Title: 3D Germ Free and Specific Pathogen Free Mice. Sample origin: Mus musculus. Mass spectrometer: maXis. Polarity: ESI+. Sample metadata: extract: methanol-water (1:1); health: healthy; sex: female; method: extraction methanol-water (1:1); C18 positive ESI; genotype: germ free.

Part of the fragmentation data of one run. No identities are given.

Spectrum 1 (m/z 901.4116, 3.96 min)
| m/z | rel. int. |
|---|---|
| 171.1120 | 24 |
| 199.1042 | 23 |
| 271.0539 | 26 |
| 279.1138 | 29 |
| 318.1661 | 100 |
| 319.1721 | 34 |
| 348.1404 | 33 |
| 419.1725 | 32 |
| 465.2349 | 33 |
| 495.2022 | 24 |
| 508.2466 | 27 |
| 538.2511 | 30 |
| 566.2439 | 50 |
| 567.2438 | 40 |
| 584.2507 | 56 |
| 585.2574 | 40 |
| 681.3145 | 30 |
| 901.4125 | 94 |

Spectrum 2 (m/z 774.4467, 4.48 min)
| m/z | rel. int. |
|---|---|
| 126.0254 | 8 |
| 159.1149 | 5 |
| 181.0935 | 5 |
| 191.1429 | 5 |
| 215.1427 | 5 |
| 270.0693 | 5 |
| 341.1568 | 5 |
| 462.2683 | 23 |
| 462.3400 | 6 |
| 463.2738 | 12 |
| 464.2566 | 9 |
| 480.2762 | 100 |
| 481.2802 | 42 |
| 482.2761 | 13 |
| 498.2840 | 62 |
| 499.2875 | 14 |
| 516.2972 | 10 |
| 518.3028 | 7 |

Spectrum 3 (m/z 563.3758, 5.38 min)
| m/z | rel. int. |
|---|---|
| 86.0996 | 12 |
| 113.9606 | 11 |
| 131.0500 | 15 |
| 182.0929 | 11 |
| 207.1064 | 12 |
| 217.1141 | 12 |
| 218.1522 | 12 |
| 223.1096 | 15 |
| 265.9985 | 14 |
| 299.1835 | 13 |
| 349.0970 | 12 |
| 377.6863 | 12 |
| 408.2195 | 12 |
| 429.1986 | 12 |
| 493.0670 | 11 |
| 508.4847 | 11 |
| 548.2583 | 11 |
| 563.3752 | 100 |

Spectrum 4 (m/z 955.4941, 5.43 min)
| m/z | rel. int. |
|---|---|
| 141.0223 | 14 |
| 160.0361 | 15 |
| 299.9711 | 14 |
| 324.1043 | 14 |
| 332.1882 | 14 |
| 339.0914 | 14 |
| 453.3358 | 26 |
| 455.3499 | 100 |
| 456.4309 | 14 |
| 457.3596 | 23 |
| 468.7654 | 17 |
| 473.3948 | 16 |
| 554.0914 | 17 |
| 565.4069 | 14 |
| 611.3521 | 14 |
| 613.3711 | 23 |
| 631.3853 | 24 |
| 813.4471 | 14 |

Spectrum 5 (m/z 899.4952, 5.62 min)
| m/z | rel. int. |
|---|---|
| 129.0568 | 12 |
| 142.0323 | 13 |
| 203.1820 | 14 |
| 204.1817 | 15 |
| 207.0607 | 13 |
| 207.1208 | 12 |
| 212.9922 | 15 |
| 298.2601 | 14 |
| 405.3522 | 21 |
| 406.3552 | 14 |
| 423.3631 | 100 |
| 424.3642 | 47 |
| 425.3503 | 13 |
| 441.3716 | 23 |
| 581.4125 | 13 |
| 582.3832 | 16 |
| 599.3860 | 21 |
| 618.4138 | 16 |

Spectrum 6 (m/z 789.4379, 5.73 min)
| m/z | rel. int. |
|---|---|
| 117.0712 | 9 |
| 146.9302 | 7 |
| 159.0870 | 7 |
| 200.1175 | 8 |
| 211.1394 | 6 |
| 229.1206 | 7 |
| 278.9919 | 6 |
| 297.2747 | 7 |
| 298.1150 | 7 |
| 331.0652 | 16 |
| 444.3030 | 7 |
| 487.7798 | 10 |
| 496.9500 | 6 |
| 601.1064 | 7 |
| 736.4308 | 6 |
| 782.3303 | 6 |
| 782.4804 | 7 |
| 789.4346 | 100 |

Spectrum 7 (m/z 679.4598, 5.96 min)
| m/z | rel. int. |
|---|---|
| 110.0687 | 11 |
| 177.0215 | 11 |
| 194.9936 | 11 |
| 225.9992 | 12 |
| 284.1355 | 10 |
| 299.1276 | 10 |
| 300.8501 | 12 |
| 315.0927 | 11 |
| 333.2148 | 11 |
| 369.1729 | 9 |
| 425.6849 | 10 |
| 465.2949 | 10 |
| 502.2823 | 9 |
| 511.0208 | 10 |
| 541.1326 | 10 |
| 583.3616 | 10 |
| 623.3479 | 9 |
| 679.4611 | 100 |

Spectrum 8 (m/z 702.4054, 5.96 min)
| m/z | rel. int. |
|---|---|
| 136.0740 | 10 |
| 199.0140 | 10 |
| 227.1801 | 14 |
| 229.1584 | 21 |
| 287.1724 | 14 |
| 333.1815 | 100 |
| 334.1805 | 11 |
| 335.1926 | 17 |
| 345.1676 | 11 |
| 353.1943 | 10 |
| 361.1735 | 14 |
| 371.2133 | 9 |
| 433.2318 | 10 |
| 467.2050 | 10 |
| 474.2546 | 11 |
| 478.2215 | 11 |
| 523.3212 | 9 |
| 696.3659 | 10 |

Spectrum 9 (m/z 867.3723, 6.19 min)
| m/z | rel. int. |
|---|---|
| 286.6945 | 4 |
| 341.1281 | 4 |
| 343.9463 | 3 |
| 402.7399 | 4 |
| 437.1932 | 5 |
| 450.8006 | 4 |
| 453.1660 | 100 |
| 453.4297 | 3 |
| 454.1715 | 28 |
| 454.6623 | 4 |
| 455.1677 | 13 |
| 456.0726 | 3 |
| 456.1718 | 5 |
| 470.2305 | 3 |
| 570.7900 | 3 |
| 678.4169 | 4 |
| 776.5869 | 4 |
| 819.7877 | 3 |

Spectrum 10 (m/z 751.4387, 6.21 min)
| m/z | rel. int. |
|---|---|
| 133.0878 | 4 |
| 145.0523 | 3 |
| 257.1483 | 4 |
| 260.1086 | 7 |
| 260.1759 | 3 |
| 269.1497 | 4 |
| 336.1207 | 4 |
| 336.2592 | 4 |
| 337.2357 | 8 |
| 436.6829 | 4 |
| 437.1938 | 100 |
| 437.6831 | 3 |
| 437.9796 | 4 |
| 438.1975 | 23 |
| 438.2764 | 12 |
| 439.1274 | 3 |
| 483.2779 | 4 |
| 596.9817 | 4 |

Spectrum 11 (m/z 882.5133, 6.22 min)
| m/z | rel. int. |
|---|---|
| 86.0979 | 6 |
| 104.1072 | 11 |
| 146.1172 | 6 |
| 184.0749 | 11 |
| 225.1008 | 6 |
| 236.1641 | 7 |
| 289.0929 | 6 |
| 431.1741 | 7 |
| 437.1931 | 7 |
| 438.2055 | 6 |
| 450.3007 | 6 |
| 468.3070 | 100 |
| 469.3140 | 26 |
| 469.3923 | 6 |
| 470.3160 | 6 |
| 553.1993 | 6 |
| 755.0842 | 5 |
| 820.0503 | 6 |

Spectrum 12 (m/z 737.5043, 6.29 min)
| m/z | rel. int. |
|---|---|
| 117.0929 | 10 |
| 117.1123 | 12 |
| 151.1236 | 12 |
| 173.0190 | 10 |
| 232.9460 | 12 |
| 242.1430 | 10 |
| 325.9290 | 11 |
| 397.1229 | 12 |
| 405.0532 | 10 |
| 413.3366 | 10 |
| 436.1539 | 13 |
| 437.2090 | 11 |
| 438.1988 | 10 |
| 465.2994 | 12 |
| 500.9469 | 11 |
| 561.1006 | 10 |
| 702.3065 | 10 |
| 737.5046 | 100 |

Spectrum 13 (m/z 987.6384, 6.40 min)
| m/z | rel. int. |
|---|---|
| 104.1084 | 18 |
| 110.0791 | 9 |
| 184.0742 | 32 |
| 229.1148 | 9 |
| 232.1154 | 11 |
| 275.1242 | 9 |
| 370.7035 | 10 |
| 486.4641 | 9 |
| 494.3260 | 100 |
| 495.3265 | 43 |
| 516.3054 | 13 |
| 517.3190 | 9 |
| 532.2714 | 8 |
| 538.2832 | 10 |
| 691.5117 | 9 |
| 815.5757 | 9 |
| 909.8293 | 9 |
| 987.6434 | 32 |

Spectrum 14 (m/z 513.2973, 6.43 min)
| m/z | rel. int. |
|---|---|
| 49.9208 | 11 |
| 104.1099 | 21 |
| 143.0195 | 9 |
| 144.0936 | 12 |
| 146.9824 | 9 |
| 187.0865 | 11 |
| 191.1019 | 17 |
| 240.1055 | 9 |
| 286.0989 | 9 |
| 316.9406 | 10 |
| 360.2867 | 10 |
| 381.2410 | 10 |
| 454.7892 | 9 |
| 456.1213 | 10 |
| 457.1110 | 10 |
| 457.2327 | 100 |
| 457.3011 | 14 |
| 487.1743 | 9 |

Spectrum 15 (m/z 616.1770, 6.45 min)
| m/z | rel. int. |
|---|---|
| 83.0867 | 8 |
| 93.0729 | 9 |
| 104.1058 | 9 |
| 173.1339 | 9 |
| 203.1930 | 10 |
| 258.9329 | 9 |
| 295.1092 | 9 |
| 298.1529 | 8 |
| 311.2195 | 8 |
| 343.2386 | 8 |
| 361.2043 | 8 |
| 433.2398 | 9 |
| 457.2401 | 12 |
| 499.1417 | 10 |
| 516.2963 | 19 |
| 557.1629 | 40 |
| 614.1680 | 9 |
| 616.1785 | 100 |

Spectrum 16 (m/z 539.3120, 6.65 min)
| m/z | rel. int. |
|---|---|
| 104.1089 | 70 |
| 133.0782 | 19 |
| 146.9824 | 19 |
| 173.1362 | 15 |
| 184.0763 | 23 |
| 258.1142 | 18 |
| 337.1992 | 16 |
| 348.3354 | 15 |
| 413.1657 | 14 |
| 438.8969 | 15 |
| 449.1929 | 20 |
| 474.1959 | 17 |
| 483.2434 | 100 |
| 484.2439 | 26 |
| 519.5026 | 20 |
| 537.3030 | 15 |
| 537.3964 | 33 |
| 537.4705 | 16 |

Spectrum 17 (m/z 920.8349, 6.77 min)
| m/z | rel. int. |
|---|---|
| 137.0797 | 30 |
| 162.9639 | 26 |
| 275.1287 | 42 |
| 314.1517 | 34 |
| 332.1577 | 35 |
| 341.1534 | 27 |
| 356.2017 | 38 |
| 403.1925 | 29 |
| 454.2421 | 26 |
| 454.2876 | 44 |
| 476.2675 | 36 |
| 485.2557 | 28 |
| 498.2711 | 34 |
| 517.2763 | 39 |
| 535.2842 | 28 |
| 645.3209 | 100 |
| 647.3228 | 35 |
| 759.4203 | 31 |

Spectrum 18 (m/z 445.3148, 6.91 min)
| m/z | rel. int. |
|---|---|
| 93.0710 | 14 |
| 107.0868 | 14 |
| 110.0749 | 14 |
| 119.0866 | 11 |
| 121.1038 | 12 |
| 165.0914 | 42 |
| 166.1028 | 13 |
| 171.0296 | 14 |
| 219.1957 | 10 |
| 228.1768 | 13 |
| 232.1152 | 12 |
| 233.0732 | 11 |
| 239.0901 | 11 |
| 241.0767 | 11 |
| 258.0412 | 10 |
| 340.3133 | 11 |
| 402.1773 | 11 |
| 445.3116 | 100 |

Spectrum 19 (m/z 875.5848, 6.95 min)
| m/z | rel. int. |
|---|---|
| 104.1061 | 3 |
| 266.2842 | 8 |
| 284.2960 | 7 |
| 420.2889 | 15 |
| 438.2971 | 100 |
| 439.3010 | 21 |
| 440.2978 | 7 |

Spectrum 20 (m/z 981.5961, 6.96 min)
| m/z | rel. int. |
|---|---|
| 104.1096 | 15 |
| 438.3010 | 13 |
| 439.3021 | 15 |
| 480.2982 | 13 |
| 482.3757 | 14 |
| 485.2440 | 13 |
| 496.3400 | 18 |
| 502.2914 | 64 |
| 503.2908 | 17 |
| 504.3458 | 13 |
| 522.3506 | 25 |
| 523.3625 | 24 |
| 524.2704 | 15 |
| 544.2525 | 13 |
| 544.3358 | 100 |
| 545.3400 | 38 |
| 546.2763 | 12 |
| 546.3406 | 18 |

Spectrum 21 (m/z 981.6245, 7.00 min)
| m/z | rel. int. |
|---|---|
| 104.1079 | 15 |
| 298.2413 | 8 |
| 353.1413 | 10 |
| 443.2509 | 8 |
| 451.9565 | 9 |
| 484.3734 | 8 |
| 485.2520 | 10 |
| 486.2613 | 9 |
| 496.3321 | 20 |
| 502.3245 | 10 |
| 503.3306 | 9 |
| 522.3630 | 15 |
| 523.3466 | 9 |
| 544.3366 | 100 |
| 545.3377 | 32 |
| 546.3544 | 12 |
| 560.3134 | 7 |
| 755.4473 | 9 |

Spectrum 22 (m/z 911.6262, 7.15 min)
| m/z | rel. int. |
|---|---|
| 115.0732 | 18 |
| 136.0786 | 15 |
| 217.0818 | 14 |
| 234.1792 | 14 |
| 292.2137 | 17 |
| 338.2753 | 14 |
| 464.3118 | 19 |
| 486.3047 | 15 |
| 506.8051 | 16 |
| 530.4481 | 14 |
| 532.3466 | 13 |
| 547.3044 | 13 |
| 614.0814 | 16 |
| 615.3530 | 15 |
| 625.3790 | 13 |
| 704.7152 | 17 |
| 862.4868 | 17 |
| 911.6273 | 100 |

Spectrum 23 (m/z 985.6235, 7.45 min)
| m/z | rel. int. |
|---|---|
| 157.0155 | 7 |
| 282.2956 | 5 |
| 311.3284 | 7 |
| 341.3036 | 8 |
| 424.2753 | 7 |
| 431.2481 | 6 |
| 461.2681 | 8 |
| 482.3104 | 6 |
| 500.3107 | 5 |
| 504.3040 | 100 |
| 505.3103 | 32 |
| 508.3659 | 7 |
| 525.3647 | 10 |
| 526.2904 | 8 |
| 527.2791 | 9 |
| 546.3419 | 7 |
| 546.3939 | 6 |
| 708.8856 | 5 |

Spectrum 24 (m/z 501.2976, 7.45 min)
| m/z | rel. int. |
|---|---|
| 94.0729 | 4 |
| 120.9676 | 9 |
| 146.0006 | 7 |
| 184.0780 | 5 |
| 195.0112 | 4 |
| 236.1586 | 5 |
| 269.2213 | 4 |
| 341.3014 | 6 |
| 356.6964 | 4 |
| 381.3306 | 5 |
| 382.2628 | 4 |
| 382.2900 | 4 |
| 392.2062 | 4 |
| 443.2524 | 11 |
| 457.3026 | 4 |
| 461.2629 | 100 |
| 462.2645 | 10 |
| 477.2365 | 4 |

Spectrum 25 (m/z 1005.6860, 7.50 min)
| m/z | rel. int. |
|---|---|
| 104.1102 | 6 |
| 138.0614 | 6 |
| 184.0726 | 9 |
| 310.1999 | 6 |
| 473.5467 | 7 |
| 487.2781 | 7 |
| 488.2864 | 8 |
| 506.3591 | 6 |
| 524.3719 | 100 |
| 525.3745 | 23 |
| 525.5471 | 6 |
| 526.3771 | 11 |
| 527.3989 | 7 |
| 544.2256 | 6 |
| 546.3538 | 64 |
| 547.3577 | 28 |
| 563.3059 | 6 |
| 683.4586 | 6 |

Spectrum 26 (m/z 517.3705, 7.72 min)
| m/z | rel. int. |
|---|---|
| 89.0086 | 20 |
| 99.1366 | 9 |
| 109.1010 | 10 |
| 115.0262 | 17 |
| 157.0328 | 12 |
| 159.1171 | 11 |
| 184.0725 | 14 |
| 204.1817 | 11 |
| 249.1149 | 10 |
| 259.1345 | 10 |
| 335.1915 | 11 |
| 361.2344 | 9 |
| 399.2486 | 10 |
| 447.3797 | 9 |
| 456.6563 | 13 |
| 484.4446 | 11 |
| 502.9727 | 11 |
| 517.3667 | 100 |

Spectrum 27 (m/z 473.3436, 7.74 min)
| m/z | rel. int. |
|---|---|
| 105.0328 | 7 |
| 119.0888 | 6 |
| 121.1083 | 7 |
| 123.1159 | 6 |
| 125.0023 | 9 |
| 149.1118 | 6 |
| 169.0234 | 11 |
| 187.9876 | 14 |
| 216.9502 | 7 |
| 217.1083 | 6 |
| 252.1551 | 7 |
| 261.1417 | 8 |
| 293.1695 | 7 |
| 301.2295 | 6 |
| 415.2155 | 7 |
| 417.2253 | 8 |
| 438.2027 | 6 |
| 473.3466 | 100 |

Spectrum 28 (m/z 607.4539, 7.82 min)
| m/z | rel. int. |
|---|---|
| 137.1287 | 8 |
| 165.0917 | 15 |
| 182.9335 | 8 |
| 184.0752 | 8 |
| 250.8593 | 10 |
| 261.1787 | 8 |
| 269.2700 | 8 |
| 279.0085 | 8 |
| 279.1879 | 9 |
| 293.2074 | 10 |
| 294.2197 | 8 |
| 295.2082 | 8 |
| 301.2362 | 8 |
| 331.0048 | 9 |
| 337.2352 | 43 |
| 377.2653 | 8 |
| 427.4049 | 8 |
| 607.4534 | 100 |

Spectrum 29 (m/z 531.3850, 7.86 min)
| m/z | rel. int. |
|---|---|
| 110.0791 | 8 |
| 138.0661 | 11 |
| 143.0195 | 12 |
| 170.9802 | 10 |
| 189.1695 | 9 |
| 194.9962 | 14 |
| 239.9916 | 9 |
| 257.9710 | 8 |
| 279.0484 | 9 |
| 281.1977 | 9 |
| 288.7816 | 8 |
| 341.2998 | 8 |
| 343.3123 | 8 |
| 399.2447 | 10 |
| 479.3566 | 10 |
| 498.0054 | 9 |
| 512.3875 | 8 |
| 531.3875 | 100 |

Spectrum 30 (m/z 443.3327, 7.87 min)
| m/z | rel. int. |
|---|---|
| 86.0977 | 7 |
| 114.9793 | 7 |
| 124.0595 | 9 |
| 135.1133 | 7 |
| 149.0947 | 8 |
| 157.0900 | 7 |
| 167.1780 | 8 |
| 177.1562 | 10 |
| 183.0383 | 7 |
| 189.0109 | 8 |
| 191.1019 | 8 |
| 203.1150 | 8 |
| 213.1546 | 9 |
| 271.1226 | 7 |
| 383.1919 | 8 |
| 397.3720 | 7 |
| 400.2461 | 9 |
| 443.3311 | 100 |

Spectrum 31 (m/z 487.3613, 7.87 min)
| m/z | rel. int. |
|---|---|
| 113.0013 | 11 |
| 127.0172 | 14 |
| 134.1055 | 9 |
| 135.1202 | 9 |
| 155.0108 | 9 |
| 161.1395 | 11 |
| 173.1365 | 11 |
| 175.1117 | 10 |
| 190.1632 | 10 |
| 209.0821 | 12 |
| 225.0676 | 10 |
| 241.1971 | 11 |
| 297.2302 | 10 |
| 300.2365 | 12 |
| 350.2641 | 10 |
| 363.2846 | 10 |
| 427.1993 | 12 |
| 487.3602 | 100 |

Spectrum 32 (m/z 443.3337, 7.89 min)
| m/z | rel. int. |
|---|---|
| 100.0810 | 10 |
| 128.0702 | 8 |
| 135.1180 | 7 |
| 139.0747 | 7 |
| 149.0979 | 8 |
| 151.1089 | 7 |
| 181.9482 | 9 |
| 186.0738 | 7 |
| 262.8018 | 8 |
| 313.2805 | 8 |
| 315.3009 | 10 |
| 359.1371 | 10 |
| 379.1211 | 8 |
| 404.6730 | 8 |
| 409.3370 | 8 |
| 440.3567 | 7 |
| 441.3292 | 8 |
| 443.3343 | 100 |

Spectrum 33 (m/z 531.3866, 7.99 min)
| m/z | rel. int. |
|---|---|
| 89.0067 | 12 |
| 97.0674 | 9 |
| 108.0815 | 11 |
| 129.0551 | 10 |
| 143.0161 | 18 |
| 164.9291 | 9 |
| 185.1124 | 9 |
| 190.1634 | 12 |
| 224.1025 | 12 |
| 252.1488 | 11 |
| 271.1621 | 10 |
| 288.1403 | 11 |
| 317.1779 | 9 |
| 366.1895 | 10 |
| 369.3422 | 10 |
| 452.3720 | 10 |
| 465.2606 | 10 |
| 531.3891 | 100 |

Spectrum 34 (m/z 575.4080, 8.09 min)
| m/z | rel. int. |
|---|---|
| 83.0922 | 12 |
| 89.0630 | 13 |
| 182.1440 | 11 |
| 184.0770 | 19 |
| 196.0777 | 11 |
| 234.1520 | 10 |
| 257.0812 | 10 |
| 262.0484 | 12 |
| 264.1539 | 10 |
| 279.9359 | 10 |
| 305.2658 | 12 |
| 321.2303 | 10 |
| 369.3384 | 10 |
| 371.2625 | 10 |
| 378.2817 | 10 |
| 387.7742 | 10 |
| 516.4456 | 14 |
| 575.4106 | 100 |

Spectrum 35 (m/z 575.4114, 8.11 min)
| m/z | rel. int. |
|---|---|
| 170.9750 | 12 |
| 195.0351 | 12 |
| 200.0838 | 13 |
| 221.0863 | 12 |
| 223.0859 | 11 |
| 223.1274 | 11 |
| 230.1539 | 13 |
| 248.1183 | 15 |
| 292.2443 | 13 |
| 369.3649 | 15 |
| 369.3954 | 11 |
| 370.3550 | 12 |
| 412.1731 | 11 |
| 430.4968 | 11 |
| 464.2233 | 15 |
| 489.3027 | 10 |
| 527.3760 | 11 |
| 575.4122 | 100 |

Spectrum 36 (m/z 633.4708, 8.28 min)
| m/z | rel. int. |
|---|---|
| 117.0348 | 11 |
| 140.0685 | 11 |
| 187.1165 | 9 |
| 227.0164 | 9 |
| 254.0812 | 12 |
| 255.1501 | 9 |
| 291.2394 | 9 |
| 319.2292 | 17 |
| 322.0609 | 10 |
| 333.1712 | 9 |
| 337.2349 | 100 |
| 337.2803 | 17 |
| 338.2385 | 16 |
| 349.2346 | 9 |
| 350.2235 | 11 |
| 498.3561 | 9 |
| 574.3402 | 11 |
| 633.4711 | 26 |

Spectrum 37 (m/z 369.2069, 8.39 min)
| m/z | rel. int. |
|---|---|
| 85.1027 | 10 |
| 95.8957 | 13 |
| 109.1030 | 11 |
| 125.0710 | 11 |
| 126.9835 | 10 |
| 151.1453 | 11 |
| 157.1048 | 12 |
| 161.1318 | 12 |
| 183.0058 | 11 |
| 212.2325 | 11 |
| 221.1540 | 12 |
| 236.0963 | 9 |
| 240.8697 | 13 |
| 257.2975 | 12 |
| 268.2529 | 12 |
| 324.3244 | 100 |
| 325.3288 | 22 |
| 352.3876 | 11 |

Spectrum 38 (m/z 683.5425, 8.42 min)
| m/z | rel. int. |
|---|---|
| 54.0213 | 8 |
| 96.0419 | 10 |
| 113.0965 | 9 |
| 150.0575 | 8 |
| 158.9643 | 8 |
| 169.0467 | 9 |
| 196.1360 | 9 |
| 231.9760 | 8 |
| 313.2569 | 8 |
| 335.2390 | 8 |
| 351.2505 | 16 |
| 352.2349 | 8 |
| 353.2657 | 100 |
| 354.2721 | 30 |
| 355.2673 | 12 |
| 369.2237 | 8 |
| 637.3870 | 8 |
| 644.4375 | 8 |

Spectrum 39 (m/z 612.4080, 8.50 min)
| m/z | rel. int. |
|---|---|
| 111.1200 | 20 |
| 115.0773 | 18 |
| 117.0948 | 25 |
| 157.1248 | 19 |
| 203.0695 | 18 |
| 225.1211 | 21 |
| 235.1839 | 21 |
| 244.1666 | 18 |
| 264.2632 | 18 |
| 307.3074 | 19 |
| 308.1547 | 18 |
| 353.2598 | 28 |
| 421.2337 | 17 |
| 447.1733 | 18 |
| 451.1756 | 23 |
| 524.5899 | 20 |
| 609.3643 | 18 |
| 612.4000 | 100 |

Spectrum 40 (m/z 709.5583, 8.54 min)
| m/z | rel. int. |
|---|---|
| 196.8605 | 3 |
| 223.1542 | 4 |
| 263.2274 | 3 |
| 285.0811 | 3 |
| 294.3312 | 4 |
| 302.2999 | 3 |
| 349.2281 | 4 |
| 351.1541 | 3 |
| 351.2474 | 10 |
| 353.2659 | 100 |
| 354.2702 | 11 |
| 357.1357 | 4 |
| 379.2824 | 55 |
| 379.3378 | 6 |
| 380.2835 | 17 |
| 381.2838 | 5 |
| 429.2152 | 4 |
| 706.4307 | 5 |

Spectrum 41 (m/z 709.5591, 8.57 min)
| m/z | rel. int. |
|---|---|
| 87.0448 | 7 |
| 184.0750 | 14 |
| 242.2915 | 6 |
| 301.0019 | 6 |
| 343.1984 | 7 |
| 349.2143 | 12 |
| 349.2689 | 7 |
| 350.2113 | 7 |
| 351.2551 | 10 |
| 352.2425 | 6 |
| 353.2657 | 95 |
| 354.2686 | 27 |
| 363.1604 | 7 |
| 372.2245 | 6 |
| 378.3358 | 6 |
| 379.2810 | 100 |
| 380.2847 | 42 |
| 428.3153 | 7 |

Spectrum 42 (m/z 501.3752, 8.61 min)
| m/z | rel. int. |
|---|---|
| 95.0818 | 7 |
| 104.1057 | 10 |
| 109.0698 | 10 |
| 179.0715 | 7 |
| 195.0714 | 8 |
| 223.0589 | 7 |
| 236.8085 | 6 |
| 242.1177 | 5 |
| 253.2006 | 5 |
| 264.2632 | 6 |
| 269.0381 | 5 |
| 328.2687 | 6 |
| 343.1904 | 5 |
| 345.1818 | 5 |
| 364.2060 | 5 |
| 372.2085 | 5 |
| 445.3248 | 5 |
| 501.3753 | 100 |

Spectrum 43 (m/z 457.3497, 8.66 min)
| m/z | rel. int. |
|---|---|
| 124.0441 | 7 |
| 135.1157 | 7 |
| 149.0584 | 6 |
| 165.1002 | 8 |
| 169.0209 | 6 |
| 191.1762 | 8 |
| 197.0280 | 6 |
| 203.1435 | 6 |
| 242.2883 | 7 |
| 257.2309 | 8 |
| 283.2884 | 6 |
| 354.6644 | 7 |
| 369.1359 | 7 |
| 404.1653 | 6 |
| 443.2983 | 7 |
| 448.8486 | 7 |
| 455.3322 | 8 |
| 457.3528 | 100 |

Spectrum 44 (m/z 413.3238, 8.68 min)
| m/z | rel. int. |
|---|---|
| 84.0479 | 5 |
| 100.0430 | 4 |
| 113.0050 | 5 |
| 115.0074 | 5 |
| 119.0518 | 5 |
| 119.0908 | 5 |
| 121.0665 | 4 |
| 123.1157 | 4 |
| 153.0535 | 4 |
| 157.0999 | 4 |
| 165.0590 | 4 |
| 172.0622 | 4 |
| 195.0609 | 5 |
| 216.1541 | 4 |
| 297.2813 | 4 |
| 321.2867 | 4 |
| 396.4252 | 8 |
| 413.3238 | 100 |

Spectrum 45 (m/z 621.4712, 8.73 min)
| m/z | rel. int. |
|---|---|
| 117.0994 | 11 |
| 135.0835 | 7 |
| 140.0706 | 7 |
| 163.1521 | 7 |
| 173.1316 | 7 |
| 210.1617 | 7 |
| 214.0934 | 7 |
| 245.1529 | 7 |
| 291.2295 | 7 |
| 307.2249 | 16 |
| 311.2129 | 8 |
| 325.2717 | 7 |
| 337.2350 | 18 |
| 338.2397 | 24 |
| 361.0536 | 7 |
| 619.3861 | 8 |
| 619.5081 | 9 |
| 621.4665 | 100 |

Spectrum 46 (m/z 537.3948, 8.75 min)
| m/z | rel. int. |
|---|---|
| 111.0784 | 15 |
| 125.0625 | 12 |
| 177.1248 | 13 |
| 188.0887 | 13 |
| 229.1451 | 13 |
| 251.9377 | 14 |
| 254.1004 | 14 |
| 264.2737 | 12 |
| 283.3021 | 14 |
| 307.1245 | 14 |
| 311.2948 | 20 |
| 324.1838 | 12 |
| 363.1738 | 19 |
| 445.1674 | 14 |
| 482.8410 | 12 |
| 483.1206 | 12 |
| 497.2738 | 19 |
| 537.3953 | 100 |

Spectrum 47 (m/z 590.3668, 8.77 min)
| m/z | rel. int. |
|---|---|
| 99.9379 | 14 |
| 173.1472 | 14 |
| 184.0773 | 38 |
| 213.1142 | 14 |
| 223.0871 | 24 |
| 225.0739 | 15 |
| 234.1488 | 29 |
| 249.1215 | 16 |
| 262.1444 | 47 |
| 280.1590 | 28 |
| 335.1555 | 14 |
| 346.1620 | 14 |
| 418.2262 | 30 |
| 428.5116 | 14 |
| 478.2421 | 19 |
| 530.3485 | 32 |
| 587.4565 | 19 |
| 590.3672 | 100 |

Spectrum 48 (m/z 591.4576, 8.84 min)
| m/z | rel. int. |
|---|---|
| 120.0842 | 7 |
| 234.1483 | 16 |
| 244.8722 | 7 |
| 262.1388 | 8 |
| 280.1556 | 18 |
| 281.1537 | 13 |
| 293.2043 | 37 |
| 294.2137 | 13 |
| 321.2387 | 25 |
| 354.2318 | 9 |
| 390.1985 | 7 |
| 418.2189 | 16 |
| 528.3254 | 10 |
| 530.3388 | 18 |
| 531.3464 | 18 |
| 539.2697 | 7 |
| 589.4248 | 8 |
| 591.4595 | 100 |

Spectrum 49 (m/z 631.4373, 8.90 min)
| m/z | rel. int. |
|---|---|
| 85.0294 | 11 |
| 104.1037 | 10 |
| 193.1158 | 11 |
| 200.8492 | 11 |
| 242.2879 | 11 |
| 267.0919 | 12 |
| 283.2635 | 18 |
| 325.2110 | 15 |
| 326.3017 | 11 |
| 331.2143 | 11 |
| 336.2766 | 14 |
| 339.1589 | 14 |
| 347.1532 | 10 |
| 359.2835 | 11 |
| 363.2469 | 11 |
| 447.3162 | 11 |
| 568.5308 | 11 |
| 631.4390 | 100 |

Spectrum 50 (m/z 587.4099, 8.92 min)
| m/z | rel. int. |
|---|---|
| 125.1022 | 18 |
| 184.0800 | 15 |
| 217.1227 | 17 |
| 223.0946 | 17 |
| 234.1523 | 38 |
| 253.1421 | 15 |
| 262.1534 | 24 |
| 280.1542 | 35 |
| 285.2667 | 18 |
| 335.2640 | 15 |
| 421.2531 | 36 |
| 421.2950 | 22 |
| 424.3893 | 15 |
| 466.3583 | 15 |
| 473.2530 | 22 |
| 530.3443 | 22 |
| 553.2261 | 16 |
| 587.4146 | 100 |

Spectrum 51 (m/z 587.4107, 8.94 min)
| m/z | rel. int. |
|---|---|
| 119.0777 | 11 |
| 134.1099 | 11 |
| 191.0851 | 11 |
| 193.1626 | 10 |
| 227.1357 | 12 |
| 235.1350 | 11 |
| 244.1199 | 11 |
| 244.8410 | 10 |
| 253.8208 | 10 |
| 262.1418 | 16 |
| 280.1500 | 18 |
| 418.2191 | 11 |
| 419.2815 | 10 |
| 421.2595 | 27 |
| 423.2635 | 11 |
| 470.3221 | 12 |
| 585.3720 | 14 |
| 587.4089 | 100 |

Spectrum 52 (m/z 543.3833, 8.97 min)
| m/z | rel. int. |
|---|---|
| 86.0608 | 14 |
| 166.9517 | 12 |
| 170.9643 | 12 |
| 175.0299 | 13 |
| 227.0608 | 14 |
| 235.1198 | 18 |
| 253.0551 | 14 |
| 253.1404 | 16 |
| 280.1914 | 15 |
| 353.1641 | 14 |
| 358.2102 | 13 |
| 383.7091 | 14 |
| 402.3044 | 16 |
| 450.1795 | 12 |
| 485.3062 | 13 |
| 488.2711 | 12 |
| 541.8438 | 12 |
| 543.3844 | 100 |

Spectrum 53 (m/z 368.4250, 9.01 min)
| m/z | rel. int. |
|---|---|
| 94.8553 | 15 |
| 99.0773 | 13 |
| 105.0695 | 12 |
| 151.1505 | 12 |
| 165.0746 | 12 |
| 175.9889 | 10 |
| 184.0780 | 10 |
| 184.1940 | 13 |
| 209.1111 | 9 |
| 236.2372 | 12 |
| 261.1417 | 10 |
| 265.8755 | 13 |
| 268.2615 | 18 |
| 324.3241 | 84 |
| 325.1829 | 16 |
| 325.3260 | 24 |
| 326.3166 | 10 |
| 368.4240 | 100 |

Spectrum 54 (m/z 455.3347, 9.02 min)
| m/z | rel. int. |
|---|---|
| 112.9972 | 12 |
| 138.0826 | 13 |
| 145.0210 | 13 |
| 149.0973 | 12 |
| 169.0277 | 19 |
| 211.1079 | 11 |
| 219.1723 | 17 |
| 233.1918 | 14 |
| 239.2010 | 11 |
| 247.1362 | 13 |
| 325.1721 | 11 |
| 325.9038 | 13 |
| 342.3041 | 11 |
| 346.1804 | 12 |
| 354.2116 | 13 |
| 413.2637 | 12 |
| 452.2326 | 11 |
| 455.3345 | 100 |

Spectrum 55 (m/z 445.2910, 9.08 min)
| m/z | rel. int. |
|---|---|
| 86.0977 | 13 |
| 96.0418 | 14 |
| 105.0347 | 11 |
| 129.0573 | 10 |
| 165.1357 | 10 |
| 171.0451 | 9 |
| 283.2580 | 9 |
| 331.1783 | 10 |
| 333.1659 | 14 |
| 353.9942 | 11 |
| 368.2080 | 11 |
| 389.1920 | 9 |
| 389.2371 | 20 |
| 399.2206 | 11 |
| 425.3605 | 11 |
| 442.3274 | 9 |
| 443.3365 | 10 |
| 445.2919 | 100 |

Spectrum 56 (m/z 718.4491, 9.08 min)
| m/z | rel. int. |
|---|---|
| 80.0278 | 12 |
| 125.0022 | 12 |
| 184.0757 | 80 |
| 207.2036 | 12 |
| 266.1689 | 11 |
| 313.2003 | 12 |
| 365.2968 | 21 |
| 377.3012 | 21 |
| 385.3271 | 12 |
| 421.3155 | 12 |
| 438.2896 | 11 |
| 487.2355 | 13 |
| 520.9088 | 14 |
| 546.2994 | 18 |
| 603.3455 | 14 |
| 655.4202 | 17 |
| 658.4362 | 12 |
| 718.4470 | 100 |

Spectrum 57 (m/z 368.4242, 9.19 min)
| m/z | rel. int. |
|---|---|
| 81.0753 | 12 |
| 117.0756 | 13 |
| 149.1336 | 13 |
| 183.1878 | 11 |
| 184.0659 | 14 |
| 195.9690 | 11 |
| 196.0887 | 15 |
| 199.0616 | 15 |
| 234.9982 | 11 |
| 237.2188 | 12 |
| 245.8845 | 12 |
| 254.1349 | 13 |
| 266.1476 | 13 |
| 324.3252 | 61 |
| 325.3327 | 18 |
| 325.4013 | 12 |
| 339.2105 | 10 |
| 368.4243 | 100 |

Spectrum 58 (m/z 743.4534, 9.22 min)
| m/z | rel. int. |
|---|---|
| 150.1523 | 3 |
| 184.0728 | 7 |
| 355.2932 | 3 |
| 383.2225 | 100 |
| 384.2238 | 23 |
| 385.2206 | 12 |

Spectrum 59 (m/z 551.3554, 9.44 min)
| m/z | rel. int. |
|---|---|
| 87.0522 | 16 |
| 139.0786 | 20 |
| 167.0789 | 14 |
| 179.0771 | 15 |
| 184.9799 | 15 |
| 185.0855 | 31 |
| 186.0857 | 16 |
| 196.0999 | 15 |
| 204.1761 | 14 |
| 207.1322 | 14 |
| 215.1036 | 16 |
| 252.0857 | 15 |
| 264.1635 | 19 |
| 379.2019 | 21 |
| 433.3724 | 14 |
| 439.2321 | 56 |
| 507.8217 | 15 |
| 551.3523 | 100 |

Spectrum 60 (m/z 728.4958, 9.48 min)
| m/z | rel. int. |
|---|---|
| 118.1017 | 11 |
| 175.1364 | 13 |
| 184.0730 | 100 |
| 186.1240 | 13 |
| 215.1473 | 12 |
| 234.1884 | 13 |
| 263.2306 | 12 |
| 339.2822 | 21 |
| 394.3032 | 11 |
| 405.3330 | 11 |
| 430.3732 | 12 |
| 567.2903 | 11 |
| 685.4218 | 11 |
| 686.4539 | 12 |
| 687.4193 | 12 |
| 687.4870 | 13 |
| 725.5360 | 17 |
| 728.5030 | 25 |

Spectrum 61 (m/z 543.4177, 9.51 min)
| m/z | rel. int. |
|---|---|
| 90.9848 | 15 |
| 139.0754 | 15 |
| 167.0706 | 17 |
| 183.0703 | 19 |
| 185.0879 | 16 |
| 186.1115 | 15 |
| 197.1142 | 14 |
| 256.2704 | 16 |
| 259.1343 | 15 |
| 260.1433 | 15 |
| 264.1264 | 16 |
| 268.9437 | 15 |
| 434.2621 | 16 |
| 482.3793 | 15 |
| 522.5267 | 24 |
| 524.5219 | 15 |
| 540.5771 | 15 |
| 543.4246 | 100 |

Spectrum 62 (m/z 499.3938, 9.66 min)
| m/z | rel. int. |
|---|---|
| 104.1037 | 11 |
| 139.1121 | 13 |
| 146.9134 | 13 |
| 181.1311 | 11 |
| 184.0748 | 12 |
| 184.0841 | 18 |
| 184.8894 | 10 |
| 185.0717 | 9 |
| 209.1574 | 9 |
| 215.1093 | 10 |
| 227.1270 | 12 |
| 231.0262 | 13 |
| 249.1557 | 11 |
| 265.1755 | 14 |
| 310.2348 | 9 |
| 454.0856 | 12 |
| 457.2554 | 15 |
| 499.3984 | 100 |

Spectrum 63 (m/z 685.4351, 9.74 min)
| m/z | rel. int. |
|---|---|
| 85.8894 | 5 |
| 101.0616 | 7 |
| 117.0948 | 5 |
| 136.1202 | 5 |
| 178.1258 | 5 |
| 184.0804 | 6 |
| 216.0227 | 5 |
| 234.1547 | 5 |
| 282.2751 | 11 |
| 305.2154 | 6 |
| 342.0645 | 5 |
| 349.2713 | 5 |
| 385.7485 | 5 |
| 421.7153 | 5 |
| 476.3144 | 4 |
| 497.2643 | 5 |
| 666.6602 | 7 |
| 685.4357 | 100 |

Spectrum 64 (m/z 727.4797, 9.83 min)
| m/z | rel. int. |
|---|---|
| 158.9617 | 5 |
| 184.0755 | 16 |
| 337.2765 | 5 |
| 361.2118 | 6 |
| 361.2747 | 8 |
| 366.1869 | 7 |
| 413.2664 | 5 |
| 560.3895 | 15 |
| 561.3929 | 6 |
| 586.5286 | 5 |
| 664.4614 | 6 |
| 685.4352 | 100 |
| 686.3407 | 9 |
| 686.4398 | 59 |
| 686.5572 | 5 |
| 687.4487 | 17 |
| 725.5543 | 8 |
| 727.4816 | 32 |

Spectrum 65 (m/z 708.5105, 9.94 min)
| m/z | rel. int. |
|---|---|
| 184.0726 | 59 |
| 185.0701 | 12 |
| 347.1126 | 13 |
| 413.2646 | 16 |
| 439.1985 | 16 |
| 463.2471 | 13 |
| 495.2608 | 40 |
| 496.2647 | 24 |
| 511.7845 | 13 |
| 551.3249 | 66 |
| 552.3342 | 28 |
| 607.3879 | 61 |
| 608.4008 | 35 |
| 609.4037 | 18 |
| 663.4502 | 100 |
| 664.4518 | 66 |
| 665.4670 | 18 |
| 706.5259 | 12 |

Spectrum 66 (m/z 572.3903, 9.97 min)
| m/z | rel. int. |
|---|---|
| 121.0993 | 11 |
| 133.0845 | 18 |
| 177.0927 | 11 |
| 227.2138 | 11 |
| 230.1252 | 15 |
| 248.1283 | 25 |
| 266.1349 | 24 |
| 266.1798 | 12 |
| 288.1233 | 20 |
| 400.2464 | 14 |
| 401.2440 | 20 |
| 454.3523 | 15 |
| 457.3359 | 12 |
| 460.2607 | 26 |
| 461.2703 | 12 |
| 512.3718 | 37 |
| 513.3677 | 13 |
| 572.3906 | 100 |

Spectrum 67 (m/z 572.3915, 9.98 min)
| m/z | rel. int. |
|---|---|
| 133.0920 | 10 |
| 136.8633 | 11 |
| 149.0572 | 9 |
| 202.1236 | 14 |
| 220.1277 | 14 |
| 248.1259 | 58 |
| 266.1383 | 15 |
| 350.1632 | 10 |
| 360.3353 | 10 |
| 401.2499 | 11 |
| 433.3881 | 11 |
| 460.2659 | 31 |
| 461.2958 | 10 |
| 462.2851 | 15 |
| 512.3642 | 39 |
| 513.3751 | 28 |
| 527.3539 | 17 |
| 572.3896 | 100 |

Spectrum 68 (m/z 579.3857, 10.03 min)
| m/z | rel. int. |
|---|---|
| 157.1175 | 17 |
| 185.1448 | 12 |
| 211.0954 | 28 |
| 216.9149 | 16 |
| 227.0911 | 17 |
| 310.3119 | 15 |
| 321.1410 | 14 |
| 325.3081 | 13 |
| 372.1629 | 14 |
| 411.2897 | 17 |
| 413.1988 | 18 |
| 449.2401 | 14 |
| 465.2496 | 14 |
| 467.2605 | 23 |
| 468.2642 | 17 |
| 559.3751 | 14 |
| 577.3685 | 38 |
| 579.3810 | 100 |

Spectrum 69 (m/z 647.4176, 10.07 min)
| m/z | rel. int. |
|---|---|
| 49.9391 | 11 |
| 100.8541 | 12 |
| 151.0382 | 12 |
| 194.9049 | 12 |
| 215.1097 | 12 |
| 263.1302 | 17 |
| 281.1413 | 21 |
| 281.1848 | 23 |
| 293.1426 | 12 |
| 299.1427 | 12 |
| 302.2173 | 11 |
| 446.6996 | 11 |
| 481.2810 | 14 |
| 481.8064 | 12 |
| 482.2817 | 12 |
| 538.3439 | 17 |
| 645.4905 | 35 |
| 647.4160 | 100 |

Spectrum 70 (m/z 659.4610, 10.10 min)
| m/z | rel. int. |
|---|---|
| 157.1222 | 10 |
| 291.1411 | 7 |
| 353.2132 | 6 |
| 383.1347 | 6 |
| 439.2054 | 37 |
| 440.2085 | 7 |
| 465.3292 | 5 |
| 487.3243 | 6 |
| 495.2679 | 100 |
| 496.2685 | 9 |
| 551.3278 | 70 |
| 552.3255 | 8 |
| 577.4474 | 7 |
| 578.4548 | 6 |
| 599.4407 | 14 |
| 600.4500 | 6 |
| 607.3910 | 41 |
| 659.4632 | 25 |

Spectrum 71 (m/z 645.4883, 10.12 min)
| m/z | rel. int. |
|---|---|
| 87.0428 | 9 |
| 101.0996 | 9 |
| 108.0839 | 10 |
| 150.0672 | 9 |
| 154.0923 | 10 |
| 157.1174 | 7 |
| 211.2058 | 8 |
| 216.9353 | 10 |
| 264.1116 | 8 |
| 283.2614 | 9 |
| 295.2389 | 10 |
| 354.8625 | 8 |
| 365.2008 | 10 |
| 371.9557 | 8 |
| 427.1623 | 8 |
| 586.4346 | 8 |
| 643.9879 | 8 |
| 645.4882 | 100 |

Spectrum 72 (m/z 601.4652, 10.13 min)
| m/z | rel. int. |
|---|---|
| 89.0629 | 8 |
| 95.0877 | 9 |
| 163.0350 | 7 |
| 165.0898 | 7 |
| 192.0263 | 7 |
| 197.1254 | 12 |
| 243.0963 | 8 |
| 269.1035 | 7 |
| 273.1524 | 7 |
| 372.1589 | 7 |
| 402.3446 | 7 |
| 422.2528 | 8 |
| 429.2313 | 7 |
| 436.6806 | 7 |
| 437.3289 | 7 |
| 492.0873 | 7 |
| 577.5962 | 7 |
| 601.4655 | 100 |

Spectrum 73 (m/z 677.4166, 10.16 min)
| m/z | rel. int. |
|---|---|
| 193.0914 | 19 |
| 239.0911 | 23 |
| 257.1039 | 13 |
| 264.2635 | 12 |
| 490.1095 | 13 |
| 495.2653 | 88 |
| 496.2690 | 15 |
| 507.2929 | 13 |
| 551.3257 | 86 |
| 552.3273 | 27 |
| 607.3884 | 95 |
| 608.3947 | 35 |
| 663.4547 | 58 |
| 664.4577 | 16 |
| 674.4601 | 29 |
| 674.5593 | 15 |
| 675.4536 | 23 |
| 677.4155 | 100 |

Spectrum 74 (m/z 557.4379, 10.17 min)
| m/z | rel. int. |
|---|---|
| 82.0642 | 2 |
| 168.9714 | 2 |
| 209.1364 | 3 |
| 219.1630 | 2 |
| 225.0732 | 2 |
| 236.1358 | 2 |
| 246.8607 | 3 |
| 284.8121 | 2 |
| 311.0542 | 2 |
| 425.6717 | 3 |
| 442.5317 | 2 |
| 460.1797 | 3 |
| 498.2219 | 2 |
| 511.4162 | 3 |
| 515.7625 | 3 |
| 528.8323 | 2 |
| 544.6375 | 2 |
| 557.4365 | 100 |
